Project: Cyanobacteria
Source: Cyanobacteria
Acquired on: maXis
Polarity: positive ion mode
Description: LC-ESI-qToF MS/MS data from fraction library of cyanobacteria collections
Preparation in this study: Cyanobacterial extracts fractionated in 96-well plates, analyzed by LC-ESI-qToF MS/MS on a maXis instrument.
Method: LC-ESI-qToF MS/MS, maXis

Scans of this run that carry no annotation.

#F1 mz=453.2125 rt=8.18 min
large [over 10%]: [137.0606	179.0658	181.0883	189.0898	205.0910	215.1048	392.2646	435.2869	450.3027	451.3035]

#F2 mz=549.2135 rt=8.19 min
large [over 10%]: [151.0720	287.1541	337.1539	419.2788	428.2694	484.3445	489.2953	491.2762	545.0757	547.3487]

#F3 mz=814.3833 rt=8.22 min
large [over 10%]: [226.9485	237.1492	253.1178	291.2311	345.2301	413.1968	463.2525	520.3094	540.3025	541.3182]

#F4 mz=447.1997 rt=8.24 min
large [over 10%]: [188.0901	277.0859	369.2370	415.2301	427.2724	428.2265	429.2263	444.2212	445.2299	445.2891]

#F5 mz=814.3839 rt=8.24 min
large [over 10%]: [266.0831	268.0909	293.1422	345.2579	362.9249	387.1832	389.2610	482.2786	540.3008	812.4583]

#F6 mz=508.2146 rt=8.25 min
large [over 10%]: [269.1135	275.1366	287.1625	288.1589	341.1656	446.2852	447.2842	448.2869	505.2927	506.2952]

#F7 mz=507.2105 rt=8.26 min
large [over 10%]: [151.0779	271.2036	278.0894	287.1590	363.1920	445.2665	447.2822	448.2860	504.3041	505.2872]

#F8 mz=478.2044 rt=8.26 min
large [over 10%]: [176.0674	204.0662	276.1510	282.1149	298.1547	324.1646	363.1889	415.2581	449.2696	476.2820]

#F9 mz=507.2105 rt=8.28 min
large [over 10%]: [278.0836	287.1581	355.2240	363.1990	437.2412	438.2288	447.2852	448.2810	505.2836	505.3432]

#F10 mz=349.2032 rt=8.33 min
large [over 10%]: [111.1208	149.1259	157.1624	171.1112	239.9856	268.1775	334.2583	347.2010	347.2528	347.3364]

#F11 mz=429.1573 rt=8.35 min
large [over 10%]: [95.0808	121.0992	137.0595	226.9502	243.1384	257.1525	426.2068	427.2273	427.2836	427.2930]

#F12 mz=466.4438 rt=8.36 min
large [over 10%]: [151.0718	151.1496	158.0793	189.1614	273.2224	385.1774	429.2350	447.2894	463.2903	464.3064]

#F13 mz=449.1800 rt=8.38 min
large [over 10%]: [212.0803	280.1374	297.1433	416.2176	417.2348	418.2394	431.2528	432.2560	447.2571	447.2708]

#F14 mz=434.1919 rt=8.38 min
large [over 10%]: [48.9058	109.0989	251.0449	350.1807	352.1834	426.3147	431.2515	431.3202	431.3871	432.2444]

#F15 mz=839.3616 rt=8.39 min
large [over 10%]: [429.2372	430.2389	433.2669	434.2673	449.2631]
small [up to 10%]: [431.2469	450.2666]

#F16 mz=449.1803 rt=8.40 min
large [over 10%]: [297.1439	349.1791	391.2227	392.2247	416.2312	417.2384	418.2410	431.2528	432.2603	435.2417]

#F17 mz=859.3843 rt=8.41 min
large [over 10%]: [417.2385	429.2354	430.2411	433.2661	434.2751	435.2725	449.2630	450.2667	451.2762	857.5472]

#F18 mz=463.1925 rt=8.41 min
large [over 10%]: [151.0726	235.1311	243.0565	252.0822	271.0847	282.0446	361.2214	387.2444	447.2853	461.2612]

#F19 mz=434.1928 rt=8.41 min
large [over 10%]: [206.1263	214.1359	225.9052	239.1112	283.1183	387.2031	388.1591	394.2710	428.2605	431.2532]

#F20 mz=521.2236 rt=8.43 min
large [over 10%]: [377.2079	447.2539	451.2749	472.2607	473.2549	475.2889	503.2948	506.3056	519.3173	519.3557]

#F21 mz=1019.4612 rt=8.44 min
large [over 10%]: [521.3220	522.3262	523.3295]
small [up to 10%]: [228.9512	259.1286	362.9370	447.2521	449.2552	450.3058	539.3312]

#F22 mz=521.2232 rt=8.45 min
large [over 10%]: [177.1649	215.1069	351.1917	377.2078	378.2082	394.2137	453.2965	490.3361	505.3361	519.3151]

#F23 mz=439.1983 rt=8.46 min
large [over 10%]: [121.1192	163.0301	165.0538	166.0607	187.1449	296.1418	365.2729	421.2593	436.2948	437.2334]

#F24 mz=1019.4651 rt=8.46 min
large [over 10%]: [521.3223	522.3253	523.3303]
small [up to 10%]: [291.1568	337.1173	412.1505	427.2974	434.2795	449.2572	613.0823]

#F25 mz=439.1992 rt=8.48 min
large [over 10%]: [145.0962	163.0395	165.0539	166.0591	348.1262	373.1948	421.2616	437.2339]
small [up to 10%]: [121.0646	135.0399]

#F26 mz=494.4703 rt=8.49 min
large [over 10%]: [151.0732	179.0714	251.1108	270.3282	273.2181	313.2076	437.3105	449.2203	453.2965	492.3065]

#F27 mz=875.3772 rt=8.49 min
large [over 10%]: [212.0816	349.1716	350.1857	362.2162	431.2551	449.2639	450.2690]
small [up to 10%]: [432.2585	473.2643	475.2644]

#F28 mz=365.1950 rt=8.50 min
large [over 10%]: [177.1284	223.1269	235.1291	236.1295	363.2326]
small [up to 10%]: [194.1339	195.1277	207.1680	344.7668	347.2489]

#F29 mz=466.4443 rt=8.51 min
large [over 10%]: [204.1916	212.1581	261.1508	303.1615	409.3060	427.2299	427.2758	447.2737	461.2000	463.2780]

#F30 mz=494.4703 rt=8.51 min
large [over 10%]: [137.0636	152.0515	177.0500	217.1987	226.9470	427.2192	450.2943	453.2967	491.2749	491.3142]

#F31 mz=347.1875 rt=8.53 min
large [over 10%]: [108.9981	161.1001	164.1229	187.1485	259.0870	275.0909	294.1453	300.9204	316.1685	345.2362]

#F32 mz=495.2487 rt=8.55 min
large [over 10%]: [119.0824	171.1271	211.1474	226.9532	427.2219	438.2628	449.2674	479.3386	492.3000	493.2963]

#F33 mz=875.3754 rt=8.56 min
large [over 10%]: [281.1108	282.1174	427.2202	449.2638	450.2654]
small [up to 10%]: [275.2426	294.1615	431.2549	451.2725	873.5374]

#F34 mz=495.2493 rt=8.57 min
large [over 10%]: [223.0611	270.3161	299.0279	362.9221	427.2193	428.2185	431.2839	475.2797	477.3349	493.2975]

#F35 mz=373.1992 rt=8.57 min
large [over 10%]: [219.0950	371.2551]
small [up to 10%]: [161.1285	166.9978	171.1321	209.1137	228.1207	325.2831	352.2656	352.7513]

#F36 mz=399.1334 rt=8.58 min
large [over 10%]: [127.1126	178.1208	199.0715	203.1404	283.2555	295.1592	311.1569	357.2162	397.2383	397.4062]

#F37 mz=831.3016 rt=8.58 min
large [over 10%]: [427.2212	428.2255	429.2362	430.2467]
small [up to 10%]: [494.5490	828.4975]

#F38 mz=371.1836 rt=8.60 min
large [over 10%]: [244.2147	245.0675	287.2398	333.2743	334.2787	337.1494	368.2245	369.2462	369.2735	369.4198]

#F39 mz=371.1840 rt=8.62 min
large [over 10%]: [150.9513	170.9914	204.9194	208.1364	271.1245	283.1180	301.1785	334.2763	369.2439	369.3798]

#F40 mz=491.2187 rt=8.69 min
large [over 10%]: [149.1335	202.0617	340.2297	349.1772	413.1770	431.2481	449.2575	475.3015	478.3592	489.2619]

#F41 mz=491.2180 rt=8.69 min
large [over 10%]: [151.0761	161.1306	240.1061	271.1577	284.1170	349.1721	431.2796	489.2638	489.2746	489.3271]

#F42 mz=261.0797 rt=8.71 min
large [over 10%]: [91.0501	106.8996	145.0982	201.0868	242.1422	258.2803	259.1156	259.2085	259.2309	259.2785]

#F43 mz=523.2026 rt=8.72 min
large [over 10%]: [187.1057	298.1514	311.1667	347.1903	376.1982	377.2068	378.2100	394.2091	505.2922	506.2995]

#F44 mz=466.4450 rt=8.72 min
large [over 10%]: [147.1113	151.0734	159.1194	175.1486	177.0896	231.2140	242.2834	257.2246	409.3088	463.2807]

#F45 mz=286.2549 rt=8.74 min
large [over 10%]: [109.1041	137.0566	140.0013	145.1152	192.1759	200.2501	203.1126	251.0696	275.0582	284.3336]

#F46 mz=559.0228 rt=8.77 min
large [over 10%]: [107.9682	226.9507	242.1180	262.8642	288.9339	320.8634	329.1604	491.3165	555.3956	557.3193]

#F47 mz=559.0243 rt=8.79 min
large [over 10%]: [223.0611	224.0633	301.2080	302.2118	357.0672	371.0992	372.1015	373.0984	374.0992	375.0941]

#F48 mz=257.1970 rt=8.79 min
large [over 10%]: [103.0751	108.0880	111.0797	123.1179	135.1169	139.1084	159.1335	163.1467	173.1551	185.1385]

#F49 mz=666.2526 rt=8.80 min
large [over 10%]: [203.0275	392.1492	394.1563	477.2599	478.2648	479.2125	494.2473	518.3193	644.4647	663.4526]

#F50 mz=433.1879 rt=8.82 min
large [over 10%]: [139.0366	153.0173	153.0513	179.0316	195.0624	345.2133	413.2662	414.2718	415.2520	431.2686]

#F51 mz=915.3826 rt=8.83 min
large [over 10%]: [379.1781	434.2770	463.2444	465.2830	491.2711	495.2529	508.3049	911.5198	912.5320	913.5476]

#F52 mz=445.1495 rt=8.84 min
large [over 10%]: [277.0814	278.0869	359.1603	360.1632	427.2217	428.2266]
small [up to 10%]: [217.1542	294.2323	443.3043	443.3359]

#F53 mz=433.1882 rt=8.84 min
large [over 10%]: [153.0160	153.0516	181.1531	187.0819	205.0508	263.2380	295.2004	413.2683	414.2780	431.2549]

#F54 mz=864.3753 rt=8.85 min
large [over 10%]: [277.0827	359.1613	427.2223	445.2315	446.2361	590.3065	861.5053]
small [up to 10%]: [278.0837	360.1635	591.3116]

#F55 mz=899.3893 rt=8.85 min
large [over 10%]: [273.2117	379.1878	431.2480	445.2328	447.2558	479.3130	480.2555	895.5344	896.5316	897.5442]

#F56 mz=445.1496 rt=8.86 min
large [over 10%]: [217.1541	277.0822	278.0843	359.1593	360.1637	427.2242	428.2244	442.3384	443.2995	443.3423]

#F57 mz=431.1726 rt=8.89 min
large [over 10%]: [136.0938	179.0330	226.9510	227.0607	294.9376	359.2166	368.1871	413.2840	429.2325	429.2786]

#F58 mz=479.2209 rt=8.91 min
large [over 10%]: [137.0542	157.0979	203.1379	222.9961	273.1275	343.1501	350.2077	373.2634	477.2883	477.3483]

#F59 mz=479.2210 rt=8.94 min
large [over 10%]: [96.0497	106.0743	124.9505	207.0589	296.1895	345.1369	441.2937	448.7345	476.2825	477.2996]

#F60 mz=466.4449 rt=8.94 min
large [over 10%]: [464.3147]
small [up to 10%]: [190.0836	191.0910	398.3381]

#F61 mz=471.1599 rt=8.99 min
large [over 10%]: [121.1038	151.0750	398.3394	399.3474	411.2269	412.2354	413.2317	453.2179	468.5341	469.2416]

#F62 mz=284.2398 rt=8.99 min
large [over 10%]: [111.0790	139.1104	149.1329	181.1556	185.1501	191.1793	209.1887	247.2383	248.2448	265.2502]

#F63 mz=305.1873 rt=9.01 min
large [over 10%]: [93.0662	119.0824	133.1013	163.1463	175.1448	217.1967	223.1679	259.2062	260.2049	263.1996]

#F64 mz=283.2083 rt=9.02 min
large [over 10%]: [149.1297	153.1253	163.1465	177.1606	181.1574	205.1960	223.2007	247.2418	248.2440	265.2487]

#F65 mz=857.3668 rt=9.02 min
large [over 10%]: [273.2220	277.0840	425.2653	431.2537	432.2623	433.2725	447.2467	448.2512	451.2504	479.2472]

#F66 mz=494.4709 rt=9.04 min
large [over 10%]: [178.9132	243.1415	296.2169	329.1961	431.2873	477.3362	478.3460	479.3487	491.3028	492.2743]

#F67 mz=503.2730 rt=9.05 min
large [over 10%]: [156.8884	213.1036	235.1404	343.1647	386.2330	460.3494	466.3457	501.3047	501.3611	501.5464]

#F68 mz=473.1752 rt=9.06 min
large [over 10%]: [411.2264	412.2297	471.2484	471.3129]
small [up to 10%]: [207.1763	211.1128	293.1837	470.0839	470.3205	471.1100]

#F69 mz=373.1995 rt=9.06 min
large [over 10%]: [137.1124	156.1367	168.1056	203.0840	214.0633	238.9484	305.2469	366.3414	371.1593	371.2563]

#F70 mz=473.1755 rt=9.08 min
large [over 10%]: [151.0721	193.1285	411.2261	466.5336	468.3435	469.0775	469.3195	471.0820	471.2520	471.3335]

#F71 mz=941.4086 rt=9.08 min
large [over 10%]: [473.2641	474.2655	475.2673	491.3125]
small [up to 10%]: [297.1469	471.2496	477.2955	490.2999	494.5663]

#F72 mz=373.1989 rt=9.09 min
large [over 10%]: [197.1309	331.2751	371.2546]
small [up to 10%]: [135.1205	189.0412	208.1396	238.9144	241.1896	272.9596	371.1288]

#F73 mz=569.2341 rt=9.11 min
large [over 10%]: [234.0490	249.1619	277.1172	362.9265	430.9052	462.2308	489.3000	491.3072	493.3091	567.2731]

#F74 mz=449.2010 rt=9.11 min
large [over 10%]: [153.0163	165.0467	169.0431	193.0484	194.0515	195.0277	226.9471	239.2332	431.2791	447.2887]

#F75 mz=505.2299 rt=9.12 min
large [over 10%]: [135.0834	166.9412	172.0052	271.2377	403.2386	410.3257	465.3251	484.3379	503.2751	503.3958]

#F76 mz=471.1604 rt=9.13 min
large [over 10%]: [151.0725	192.1150	203.1766	205.1192	245.2255	409.3090	410.3124	411.2282	412.2254	468.5382]

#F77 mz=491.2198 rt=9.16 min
large [over 10%]: [431.2880	432.2924]
small [up to 10%]: [121.1016	151.0732	189.1616	423.3427	430.2814	489.2935	489.3356	489.4151]

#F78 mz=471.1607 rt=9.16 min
large [over 10%]: [135.1107	151.0816	203.1784	393.2730	410.3103	411.2280	412.2316	468.5394	469.2522	469.2945]

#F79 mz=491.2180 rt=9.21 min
large [over 10%]: [152.0712	191.1017	229.0840	240.2639	273.2297	355.1143	431.2882	435.2529	449.8528	488.3358]

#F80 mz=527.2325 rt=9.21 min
large [over 10%]: [155.0968	163.0796	246.1284	256.1045	380.2039	489.3102	490.2834	506.3982	524.3330	525.2863]

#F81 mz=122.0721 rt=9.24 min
large [over 10%]: [94.0653	105.0849	105.9516	106.0647	107.0726	108.0758	120.0815]

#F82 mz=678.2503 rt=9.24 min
large [over 10%]: [187.1424	275.1277	407.7075	448.2551	472.9399	475.3152	559.2531	674.4000	675.4680	676.4301]

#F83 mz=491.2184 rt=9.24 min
large [over 10%]: [96.9960	151.0742	177.0951	201.1128	242.2389	260.3124	270.3105	445.2330	463.2346	477.0815]

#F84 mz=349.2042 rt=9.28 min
large [over 10%]: [195.0690	279.9136	319.9262	343.1905	347.2500]

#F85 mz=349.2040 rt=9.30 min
large [over 10%]: [205.0455	208.0711	238.1435	270.7980	305.2521	313.3201	332.2651	333.3142	347.1892	347.2557]

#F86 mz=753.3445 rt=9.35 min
large [over 10%]: [108.0901	361.2007	519.3426	520.3398	619.4050	709.3765	710.3843	711.3779	749.4532	751.4786]

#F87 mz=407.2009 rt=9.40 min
large [over 10%]: [109.1064	123.0828	151.0736	153.0174	154.0234	327.2292]
small [up to 10%]: [128.0706	239.2366	281.2483	340.9392]

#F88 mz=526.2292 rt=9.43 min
large [over 10%]: [104.0470	150.1265	175.0629	219.1471	252.1080	253.1006	450.9672	523.5961	524.3522	524.6050]

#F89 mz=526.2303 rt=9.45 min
large [over 10%]: [174.0479	261.0862	344.1627	442.3004	471.2400	477.3370	482.3376	493.8669	508.3069	523.6007]

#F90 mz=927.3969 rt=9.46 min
large [over 10%]: [415.2572	416.2606	475.2795	476.2855	477.2937]
small [up to 10%]: [409.2209	478.2943	494.5573	889.5167	924.6368]

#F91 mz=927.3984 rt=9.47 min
large [over 10%]: [475.2804	476.2832	477.2933]
small [up to 10%]: [415.2563	889.5193]

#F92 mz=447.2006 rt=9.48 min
large [over 10%]: [166.0993	167.0353	171.1142	171.1352	173.0143	199.1671	226.9550	433.2944	444.4542	445.2704]

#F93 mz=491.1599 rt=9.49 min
large [over 10%]: [95.0830	282.0584	288.9191	325.1903	349.7425	413.2620	463.2744	475.3091	489.3022	489.3521]

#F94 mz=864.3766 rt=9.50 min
large [over 10%]: [273.2187	274.2260	408.1923	415.2729	475.2872	476.2838	520.3182	532.3007	560.2976	860.5375]

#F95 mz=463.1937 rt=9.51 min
large [over 10%]: [193.0619	193.0868	214.1212	230.1296	239.1511	311.0305	385.2346	393.2127	401.2671	461.3258]

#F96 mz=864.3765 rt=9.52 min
large [over 10%]: [273.2164	413.2647	425.2617	475.2731	532.3105	548.2982	560.3015	561.3068	790.5175	834.5261]

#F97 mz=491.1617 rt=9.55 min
large [over 10%]: [201.0929	233.1525	242.2976	267.1236	285.1818	288.9294	367.8439	447.2821	449.3591	452.8160]

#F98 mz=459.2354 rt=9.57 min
large [over 10%]: [128.0658	209.1285	209.2292	329.1385	393.2043	415.2221	456.2721	456.3386	457.2881	459.2339]

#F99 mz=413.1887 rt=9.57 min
large [over 10%]: [95.0849	153.0148	180.0356	205.0484	213.0602	233.0764	299.0903	313.2916	317.1693	360.2356]

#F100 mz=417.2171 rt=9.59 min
large [over 10%]: [357.2749	358.2756	414.2687]
small [up to 10%]: [205.0449	208.2198	213.9407	253.1509	373.2550	390.2079	414.3036]

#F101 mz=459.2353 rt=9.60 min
large [over 10%]: [72.0920	189.0820	274.0255	315.9592	327.1806	385.2555	427.3237	457.2560	457.2867	457.3648]

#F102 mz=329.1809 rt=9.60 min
large [over 10%]: [133.0835	134.9909	163.1452	186.2255	241.0966	245.0675	269.2637	287.3254	293.1696	327.2313]

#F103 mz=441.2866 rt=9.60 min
large [over 10%]: [107.0889	151.0742	189.0875	215.1852	329.2534	330.2651	339.2022	438.2486	438.3343	439.2626]

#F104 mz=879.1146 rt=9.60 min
large [over 10%]: [471.1033	472.1062	473.1008	474.1042]
small [up to 10%]: [128.1444	172.1113	475.0931]

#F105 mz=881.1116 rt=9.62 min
large [over 10%]: [172.1136	268.0208	471.1021	472.1049	473.0986	474.1014	475.1006]
small [up to 10%]: [165.0904	201.0926	878.5696]

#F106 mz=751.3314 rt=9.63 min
large [over 10%]: [535.3257	619.3885	620.3974	621.4033	709.3792	710.3838	711.3785	712.3759	749.4572	749.5378]

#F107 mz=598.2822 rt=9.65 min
large [over 10%]: [151.1179	247.1123	302.1502	390.0983	431.2017	449.2318	483.2630	562.3942	595.3816	596.3876]

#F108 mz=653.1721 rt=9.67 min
large [over 10%]: [465.2233	549.2866	550.2983	566.2848	568.3019	575.2571	576.3006	635.2846	651.3873	651.4459]

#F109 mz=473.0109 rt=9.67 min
large [over 10%]: [116.0517	172.1145	173.1152	270.0156	270.9724	456.2780	470.3650	471.1042]
small [up to 10%]: [251.1229	399.2654]

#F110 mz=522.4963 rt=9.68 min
large [over 10%]: [129.0495	178.1290	269.8685	291.2653	375.3228	411.3306	506.3259	519.2534	520.5852	520.7957]

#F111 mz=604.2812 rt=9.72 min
large [over 10%]: [149.0968	173.0245	282.1248	292.1758	328.9251	363.0162	449.2611	568.3600	571.9852	601.3502]

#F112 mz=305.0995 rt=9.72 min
large [over 10%]: [123.1133	141.0781	144.9064	153.0958	153.8896	212.2387	272.1317	289.2175	303.1201	303.1533]

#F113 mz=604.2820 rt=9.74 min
large [over 10%]: [142.9419	211.1444	236.0962	311.2588	314.1816	514.2362	562.2852	601.4194	601.4945	601.8313]

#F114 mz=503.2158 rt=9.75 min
large [over 10%]: [110.0621	163.0742	231.1420	276.1245	341.2136	406.3012	437.2328	477.1496	501.2862	501.3559]

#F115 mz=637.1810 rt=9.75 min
large [over 10%]: [226.9518	473.2341	514.2542	559.2685	560.2750	587.2654	588.2626	619.2887	620.2971	635.1381]

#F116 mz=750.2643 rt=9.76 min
large [over 10%]: [693.3511	709.3786	710.3828	711.3784	712.3820	713.3905	748.3973]
small [up to 10%]: [275.1368	519.3395	695.3470]

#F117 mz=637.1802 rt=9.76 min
large [over 10%]: [226.9500	476.2227	559.2673	560.2734	561.2783	587.2687	619.2893	633.1437	634.1473	635.1470]

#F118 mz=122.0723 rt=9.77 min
large [over 10%]: [45.9302	53.9955	103.9565	105.9491	106.0644	107.0718	120.0835]
